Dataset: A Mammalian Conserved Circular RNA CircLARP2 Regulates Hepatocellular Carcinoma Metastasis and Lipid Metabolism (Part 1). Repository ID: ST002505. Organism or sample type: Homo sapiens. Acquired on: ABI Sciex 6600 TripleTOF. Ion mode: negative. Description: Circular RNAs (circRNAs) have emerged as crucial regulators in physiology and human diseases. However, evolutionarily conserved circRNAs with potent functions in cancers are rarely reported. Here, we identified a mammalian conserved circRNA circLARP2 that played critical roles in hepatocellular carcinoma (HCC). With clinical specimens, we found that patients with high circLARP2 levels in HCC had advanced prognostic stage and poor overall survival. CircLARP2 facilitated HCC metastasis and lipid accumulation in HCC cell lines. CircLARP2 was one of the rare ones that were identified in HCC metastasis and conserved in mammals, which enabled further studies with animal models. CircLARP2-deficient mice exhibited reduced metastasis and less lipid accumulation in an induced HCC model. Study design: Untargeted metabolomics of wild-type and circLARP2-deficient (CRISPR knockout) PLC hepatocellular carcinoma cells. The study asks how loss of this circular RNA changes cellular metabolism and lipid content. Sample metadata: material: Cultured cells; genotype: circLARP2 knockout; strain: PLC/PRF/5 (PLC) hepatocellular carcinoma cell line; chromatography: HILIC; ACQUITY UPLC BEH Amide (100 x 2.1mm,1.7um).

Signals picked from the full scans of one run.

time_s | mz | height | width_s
409 | 209.024 | 1.8e3 | 5
409 | 368.059 | 1.2e3 | 7
409 | 306.075 | 1.2e3 | 11
410 | 718.127 | 5.1e3 | 5
411 | 490.214 | 3.4e3 | 4
411 | 331.115 | 1.4e3 | 3
411 | 187.107 | 1.2e3 | 6
412 | 506.210 | 8.6e3 | 4
412 | 199.071 | 3.5e3 | 7
412 | 239.064 | 2.5e3 | 6
412 | 507.207 | 2.1e3 | 3
412 | 214.046 | 1.1e3 | 7
412 | 116.070 | 1.1e3 | 6
412 | 142.051 | 3.0e3 | 5
412 | 515.236 | 2.4e3 | 7
412 | 182.043 | 1.8e3 | 5
412 | 586.272 | 1.2e3 | 6
413 | 595.140 | 1.2e3 | 5
414 | 634.075 | 3.3e3 | 4
414 | 373.206 | 1.2e3 | 5
414 | 166.975 | 1.1e3 | 11
414 | 473.187 | 1.0e3 | 5
415 | 536.220 | 7.1e3 | 5
415 | 685.392 | 4.3e3 | 7
415 | 376.097 | 2.1e3 | 5
415 | 143.048 | 1.2e3 | 5
415 | 177.034 | 9.1e3 | 4
415 | 391.148 | 6.6e3 | 5
415 | 333.058 | 5.9e3 | 9
415 | 773.379 | 3.7e3 | 4
415 | 671.329 | 3.1e3 | 4
415 | 610.055 | 3.0e3 | 5
415 | 259.022 | 1.7e3 | 3
415 | 501.217 | 1.6e3 | 6
415 | 248.971 | 1.3e3 | 8
415 | 489.229 | 1.2e3 | 5
415 | 392.146 | 1.1e3 | 4
415 | 642.363 | 1.1e3 | 5
415 | 391.015 | 1.0e3 | 5
416 | 272.053 | 5.9e3 | 11
416 | 632.042 | 1.3e3 | 4
416 | 171.139 | 1.2e3 | 30
416 | 96.970 | 1.1e3 | 16
416 | 180.064 | 1.0e3 | 22
417 | 254.991 | 4.3e3 | 4
417 | 693.333 | 1.2e3 | 7
418 | 321.130 | 7.5e3 | 11
418 | 331.113 | 4.9e3 | 7
418 | 392.092 | 3.3e3 | 7
418 | 137.035 | 2.3e3 | 21
418 | 484.164 | 2.2e3 | 6
418 | 555.204 | 2.2e3 | 4
418 | 239.038 | 1.9e3 | 4
418 | 310.079 | 1.4e3 | 4
418 | 288.083 | 1.0e3 | 5
418 | 93.046 | 1.9e3 | 20
418 | 402.151 | 1.7e3 | 10
419 | 563.030 | 1.7e3 | 5
419 | 411.200 | 1.0e3 | 5
420 | 580.167 | 9.2e3 | 4
420 | 383.114 | 2.3e3 | 6
420 | 679.293 | 2.1e3 | 4
421 | 458.225 | 7.4e3 | 5
421 | 607.186 | 6.9e3 | 4
421 | 459.225 | 1.9e3 | 3
421 | 699.257 | 1.1e3 | 5
421 | 462.185 | 9.1e3 | 5
421 | 175.025 | 3.6e3 | 4
421 | 269.075 | 2.1e3 | 6
421 | 280.020 | 1.1e3 | 7
422 | 471.185 | 5.3e3 | 7
422 | 229.083 | 1.7e3 | 7
423 | 650.068 | 5.9e3 | 4
423 | 76.970 | 3.4e3 | 34
423 | 672.048 | 3.1e3 | 4
423 | 171.006 | 3.1e3 | 8
423 | 324.531 | 3.0e3 | 4
423 | 572.232 | 1.4e3 | 5
423 | 386.033 | 1.3e3 | 5
423 | 280.103 | 1.2e3 | 17
423 | 418.191 | 1.0e3 | 8
424 | 274.103 | 2.2e3 | 8
424 | 174.040 | 1.3e3 | 12
424 | 115.003 | 4.8e3 | 22
424 | 554.220 | 1.8e3 | 5
424 | 867.567 | 1.4e3 | 9
425 | 141.067 | 3.0e3 | 6
425 | 511.117 | 1.7e3 | 8
425 | 248.971 | 1.3e3 | 16
425 | 473.084 | 1.3e3 | 4
425 | 712.137 | 1.1e3 | 5
426 | 175.034 | 5.1e3 | 4
426 | 225.048 | 2.9e3 | 8
426 | 293.079 | 1.5e3 | 7
426 | 561.272 | 1.2e3 | 5
426 | 171.040 | 1.0e3 | 7
427 | 85.029 | 6.7e3 | 5
427 | 436.168 | 3.7e3 | 5
427 | 111.008 | 2.6e3 | 5
427 | 244.099 | 1.9e3 | 5
